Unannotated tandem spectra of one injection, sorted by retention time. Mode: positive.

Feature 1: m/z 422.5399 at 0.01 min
98.9768 (19), 112.9907 (21), 116.9845 (12), 131.0016 (100), 149.0124 (99), 167.0231 (57), 223.0490 (10), 297.9889 (9), 377.0193 (10), 393.9714 (15)

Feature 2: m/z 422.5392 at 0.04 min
100.9890 (12), 112.9910 (12), 131.0018 (100), 132.0081 (10), 149.0123 (94), 153.0065 (11), 167.0220 (59), 274.9366 (11), 352.9475 (11), 393.9687 (12), 413.9755 (19)

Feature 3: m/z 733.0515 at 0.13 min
131.0021 (29), 149.0117 (48), 167.0231 (21), 377.0203 (36), 386.0184 (16), 622.0292 (100), 623.0281 (13), 624.0298 (10), 644.0107 (39)

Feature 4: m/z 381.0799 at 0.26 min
146.0239 (5), 155.0296 (10), 156.0364 (12), 161.0302 (8), 162.0381 (5), 164.0341 (6), 171.0413 (9), 191.0415 (11), 192.0471 (11), 200.0433 (30), 201.0145 (5), 201.0525 (41), 202.0602 (41), 203.0527 (51), 205.0679 (19), 219.0248 (6), 239.0434 (6), 381.0803 (100)

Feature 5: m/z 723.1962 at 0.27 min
381.0799 (100), 382.0829 (13), 383.0837 (10), 384.0843 (1)

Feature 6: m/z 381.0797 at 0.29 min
129.0307 (10), 138.0357 (9), 150.0350 (10), 155.0288 (11), 156.0358 (29), 164.0341 (9), 165.0410 (9), 170.0345 (8), 171.0422 (13), 191.0396 (16), 192.0467 (29), 200.0453 (55), 201.0522 (100), 202.0599 (73), 203.0532 (81), 205.0692 (20), 239.0434 (7), 381.0804 (47)

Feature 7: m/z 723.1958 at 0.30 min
281.0712 (1), 362.0967 (1), 381.0798 (100), 382.0834 (15), 383.0842 (11), 384.0846 (1)

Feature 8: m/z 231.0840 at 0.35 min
70.0655 (20), 98.0615 (4), 98.9765 (6), 114.0540 (10), 114.0928 (5), 116.9864 (4), 124.0752 (8), 128.0239 (3), 131.0027 (5), 131.0170 (6), 142.0860 (100), 143.0891 (6), 149.0122 (5), 149.0285 (6), 167.0221 (3), 177.0105 (3), 229.1550 (91), 231.0826 (10)

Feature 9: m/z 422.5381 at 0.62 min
131.0001 (9), 149.0101 (15), 167.0241 (12), 241.1128 (5), 242.0997 (100), 243.1052 (15)

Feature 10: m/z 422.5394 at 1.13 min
98.9758 (25), 112.9875 (14), 131.0007 (62), 149.0120 (100), 150.0173 (13), 167.0237 (39), 331.9590 (14), 351.9626 (16), 416.9638 (12)

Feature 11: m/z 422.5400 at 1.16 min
98.9770 (17), 131.0011 (100), 149.0130 (80), 167.0246 (63), 185.0331 (14), 191.0240 (18), 201.0089 (15), 204.0449 (17), 249.0568 (17), 292.9224 (13)

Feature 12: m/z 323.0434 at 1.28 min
85.0283 (6), 116.9648 (6), 132.9598 (7), 134.9760 (7), 146.9740 (12), 148.9895 (36), 158.9783 (5), 159.0075 (9), 163.0406 (10), 164.9852 (100), 177.0189 (14), 187.0032 (10), 205.0136 (23), 206.9943 (6), 207.0539 (7), 231.0301 (8), 233.0434 (6), 261.0423 (26)

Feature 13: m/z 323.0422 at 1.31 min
85.0291 (6), 116.9613 (10), 134.9738 (12), 148.9892 (18), 150.9695 (7), 161.0270 (8), 162.9877 (5), 163.0136 (4), 163.0382 (17), 164.9844 (100), 165.9885 (6), 167.0221 (5), 176.9865 (9), 177.0199 (5), 187.0048 (7), 205.0162 (13), 206.9958 (11), 261.0421 (15)

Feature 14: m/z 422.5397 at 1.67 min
98.9744 (17), 131.0013 (100), 149.0127 (87), 167.0209 (37), 177.0080 (13)

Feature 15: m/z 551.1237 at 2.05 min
117.0338 (4), 135.0438 (6), 145.0276 (3), 163.0388 (100), 164.0429 (9), 187.0295 (3), 231.0177 (2), 255.0159 (3), 273.0302 (7), 329.0560 (3), 387.0587 (3), 393.0499 (5), 405.0735 (5), 411.0587 (13), 412.0610 (3), 429.0685 (16), 430.0679 (4), 447.0739 (3)

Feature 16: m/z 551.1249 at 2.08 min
135.0436 (6), 145.0286 (5), 163.0391 (100), 164.0429 (10), 231.0191 (2), 249.0298 (4), 255.0188 (3), 273.0272 (6), 329.0540 (4), 341.0486 (2), 369.0506 (2), 374.0735 (3), 393.0484 (4), 405.0658 (4), 411.0605 (11), 412.0674 (2), 429.0690 (13), 430.0721 (3)

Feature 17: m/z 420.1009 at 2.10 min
117.0343 (4), 135.0440 (10), 145.0272 (7), 149.0116 (6), 161.0140 (3), 163.0390 (100), 164.0434 (13), 231.0172 (7), 249.0269 (8), 255.0177 (4), 267.0401 (4), 273.0262 (12), 291.0402 (3), 341.0579 (3), 387.0564 (3), 393.0513 (3), 405.0685 (3), 411.0575 (7)

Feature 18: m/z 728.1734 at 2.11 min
163.0392 (76), 164.0425 (8), 215.0516 (2), 355.1015 (8), 359.0735 (2), 374.0764 (14), 375.1247 (7), 377.0848 (100), 378.0875 (12), 405.0697 (2), 411.0607 (5), 429.0709 (5), 551.1209 (3), 551.6241 (2), 567.1008 (2), 585.1131 (6), 586.1197 (2), 622.0282 (4)

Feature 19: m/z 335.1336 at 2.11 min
113.0236 (10), 131.0026 (9), 135.0437 (23), 141.0166 (6), 145.0279 (21), 149.0146 (17), 151.0074 (5), 163.0390 (100), 164.0420 (9), 167.0239 (16), 169.0211 (8), 213.0045 (5), 267.0398 (10), 273.0300 (7), 285.0410 (6), 291.0376 (9), 309.0451 (7), 323.0648 (10)

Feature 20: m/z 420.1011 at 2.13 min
117.0346 (4), 131.0012 (4), 135.0441 (15), 145.0283 (10), 149.0138 (3), 163.0388 (100), 164.0422 (10), 203.0207 (5), 213.0059 (3), 231.0177 (6), 237.0060 (4), 249.0275 (6), 255.0164 (4), 273.0298 (12), 341.0547 (3), 387.0626 (5), 405.0757 (4), 411.0607 (6)

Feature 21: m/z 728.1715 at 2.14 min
145.0306 (3), 163.0392 (82), 164.0426 (10), 355.1037 (9), 359.0738 (2), 374.0768 (11), 375.0832 (2), 375.1259 (6), 377.0851 (100), 378.0891 (12), 411.0609 (4), 429.0696 (4), 551.1307 (3), 551.6270 (2), 567.1024 (2), 585.1136 (7), 586.1207 (2), 622.0294 (5)

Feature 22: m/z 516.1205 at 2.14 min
135.0440 (5), 143.0052 (3), 145.0281 (9), 163.0394 (100), 164.0431 (9), 215.0245 (5), 221.0357 (4), 231.0159 (6), 237.0089 (6), 267.0342 (4), 273.0276 (12), 307.0744 (3), 341.0544 (5), 365.0520 (3), 393.0483 (6), 405.0672 (5), 411.0569 (8), 429.0695 (15)

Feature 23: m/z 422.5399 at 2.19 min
98.9754 (6), 117.0356 (5), 131.0019 (25), 135.0434 (10), 136.0473 (5), 140.0692 (11), 145.0276 (12), 149.0128 (20), 150.0153 (5), 161.0122 (5), 163.0396 (100), 164.0434 (8), 167.0227 (12), 249.0284 (7), 267.0398 (4), 273.0295 (13), 274.0353 (5), 411.0591 (5)

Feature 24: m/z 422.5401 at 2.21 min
100.9922 (6), 131.0017 (32), 135.0440 (12), 140.0680 (12), 145.0282 (7), 149.0134 (38), 163.0389 (100), 164.0420 (9), 167.0238 (27), 237.0223 (5), 255.0161 (9), 273.0271 (10), 411.0647 (8)

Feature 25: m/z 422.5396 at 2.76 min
91.0539 (11), 98.9762 (34), 112.9915 (20), 131.0001 (79), 132.0060 (13), 149.0123 (100), 149.0742 (52), 167.0217 (49), 180.0652 (12), 181.1230 (15), 293.1140 (21), 351.9560 (17)

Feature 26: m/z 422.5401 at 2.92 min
98.9761 (15), 131.0018 (58), 149.0124 (100), 167.0212 (49), 201.0065 (12), 295.0569 (15), 323.0566 (12), 324.0549 (12)

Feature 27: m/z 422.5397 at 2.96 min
98.9740 (12), 131.0020 (100), 139.0425 (12), 149.0129 (70), 167.0215 (48), 257.0304 (17), 295.0600 (27), 296.0628 (17), 323.0602 (33), 324.0610 (22), 420.1884 (23)

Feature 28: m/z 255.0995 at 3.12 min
98.9753 (8), 130.0175 (19), 130.0646 (100), 130.9985 (10), 147.0921 (19), 148.0288 (11), 149.0131 (18), 158.9973 (7), 161.1075 (39), 167.0240 (8), 174.0089 (8), 177.0058 (9), 189.0999 (8), 192.0168 (9), 207.1111 (18), 219.0172 (7), 235.1103 (21), 237.0283 (7)

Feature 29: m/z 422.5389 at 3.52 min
123.1196 (8), 131.0017 (72), 149.0126 (100), 167.0253 (45), 168.0243 (9), 346.1470 (8), 393.9610 (12), 395.0233 (11), 415.9737 (9)

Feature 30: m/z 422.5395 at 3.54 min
112.9910 (22), 123.1169 (20), 131.0021 (100), 149.0119 (95), 161.0127 (10), 167.0227 (61), 216.1204 (9), 272.0616 (10), 289.9470 (12), 331.9540 (9)

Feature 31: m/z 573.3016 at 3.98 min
123.1176 (16), 145.0493 (8), 149.0126 (6), 184.0722 (14), 202.1073 (100), 203.1100 (5), 216.1235 (9), 284.1850 (5), 360.1634 (6), 573.3039 (24)

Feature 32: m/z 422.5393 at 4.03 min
98.9767 (11), 131.0021 (100), 149.0114 (99), 167.0226 (62), 185.0346 (8), 228.9760 (8), 377.0279 (9), 393.9742 (10), 413.9782 (13), 415.9734 (11)

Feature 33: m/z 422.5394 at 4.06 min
98.9770 (17), 112.9912 (13), 116.9887 (7), 131.0015 (73), 149.0114 (100), 167.0233 (47), 223.0511 (7), 237.0290 (7), 245.9356 (7), 393.9630 (7), 413.9799 (7)

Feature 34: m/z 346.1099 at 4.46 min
105.0563 (8), 108.0475 (6), 123.0801 (15), 124.0870 (100), 125.0894 (9), 136.0866 (9), 170.0292 (13), 186.0334 (15), 189.0059 (12), 191.0225 (10), 204.0436 (61), 212.0727 (9), 213.0774 (48), 214.0853 (41), 226.0847 (7), 228.1037 (8), 278.0497 (8), 279.0922 (8)

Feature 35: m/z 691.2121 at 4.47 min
124.0855 (9), 170.0278 (5), 204.0440 (7), 213.0826 (8), 214.0854 (13), 226.0868 (10), 278.0490 (40), 279.0519 (11), 279.0914 (10), 291.0899 (50), 292.0926 (15), 335.1487 (5), 399.1124 (100), 400.1136 (19), 401.1203 (5), 568.1407 (11), 622.0287 (5), 691.2057 (6)

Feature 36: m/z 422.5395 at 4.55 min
98.9764 (8), 112.9896 (8), 116.9854 (10), 131.0017 (75), 149.0112 (100), 167.0231 (44), 169.0190 (7), 223.0514 (9), 309.9541 (9), 318.9922 (9), 393.9742 (17)

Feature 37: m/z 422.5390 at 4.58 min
98.9747 (26), 112.9909 (17), 116.9846 (12), 119.0038 (10), 131.0006 (68), 149.0114 (100), 167.0219 (94), 289.9477 (14), 331.9485 (11), 339.0036 (10)

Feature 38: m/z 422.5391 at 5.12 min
98.9757 (20), 131.0014 (94), 133.0649 (12), 149.0131 (100), 167.0227 (64), 331.9499 (13), 393.9686 (18)

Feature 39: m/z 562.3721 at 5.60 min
123.1168 (29), 219.1745 (31), 306.2091 (5), 362.2697 (100), 363.2758 (29), 364.2733 (7), 388.2826 (9), 562.3721 (51)

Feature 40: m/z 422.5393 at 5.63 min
112.9922 (19), 131.0012 (98), 149.0119 (100), 167.0250 (47), 393.9703 (14)

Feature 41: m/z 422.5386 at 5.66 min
98.9752 (12), 112.9904 (15), 131.0031 (100), 132.0006 (15), 134.9955 (14), 149.0123 (95), 167.0228 (47), 202.9970 (14), 311.0274 (12)

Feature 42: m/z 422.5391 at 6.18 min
98.9752 (21), 131.0019 (58), 149.0124 (100), 167.0230 (51), 393.9667 (18)

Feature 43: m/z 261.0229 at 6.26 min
98.9746 (8), 100.9915 (7), 112.9904 (9), 131.0026 (67), 149.0123 (100), 150.0163 (8), 166.9830 (5), 166.9998 (6), 167.0234 (46), 168.9809 (7), 184.9868 (11), 203.0032 (7)

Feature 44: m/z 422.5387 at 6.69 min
131.0005 (100), 149.0132 (99), 167.0236 (66), 393.9690 (20)

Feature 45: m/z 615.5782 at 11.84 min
129.9882 (4), 132.9870 (16), 135.0030 (19), 615.5809 (100)

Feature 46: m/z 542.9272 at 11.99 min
90.9771 (10), 132.9871 (46), 135.0029 (100), 158.9644 (8), 179.0321 (8), 184.9809 (9), 200.9733 (5), 226.9496 (7), 268.9641 (7), 270.9763 (15), 296.9957 (6), 311.2950 (7), 365.1051 (9)

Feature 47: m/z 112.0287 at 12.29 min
57.9365 (48), 59.9317 (26), 61.9314 (20), 72.9380 (100), 90.9489 (65), 93.0204 (36), 96.0110 (21), 98.0095 (19), 99.9480 (96), 100.9458 (28), 101.9487 (31), 102.9557 (39), 106.0174 (19), 108.9588 (20)

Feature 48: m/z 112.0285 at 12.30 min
59.9322 (16), 72.9378 (74), 90.9484 (100), 92.9496 (16), 93.0229 (36), 96.0078 (15), 97.0097 (23), 99.9486 (23), 100.9431 (26), 102.9555 (17), 103.9450 (16), 106.0126 (18), 108.9585 (29)

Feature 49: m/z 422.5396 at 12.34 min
98.9772 (12), 100.9916 (12), 112.9900 (10), 131.0014 (100), 149.0120 (95), 167.0228 (62), 331.9509 (11), 351.9589 (10)

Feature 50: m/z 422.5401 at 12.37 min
131.0016 (92), 149.0114 (100), 164.9845 (12), 167.0219 (58), 241.8802 (11), 267.9365 (11), 289.9384 (12), 362.7805 (12), 393.9660 (11), 415.9746 (11)

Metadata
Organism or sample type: Malus domestica
Acquired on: maXis
Run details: material: apple cider; strain: Ribston Pippin
Keywords: apple cider
MassIVE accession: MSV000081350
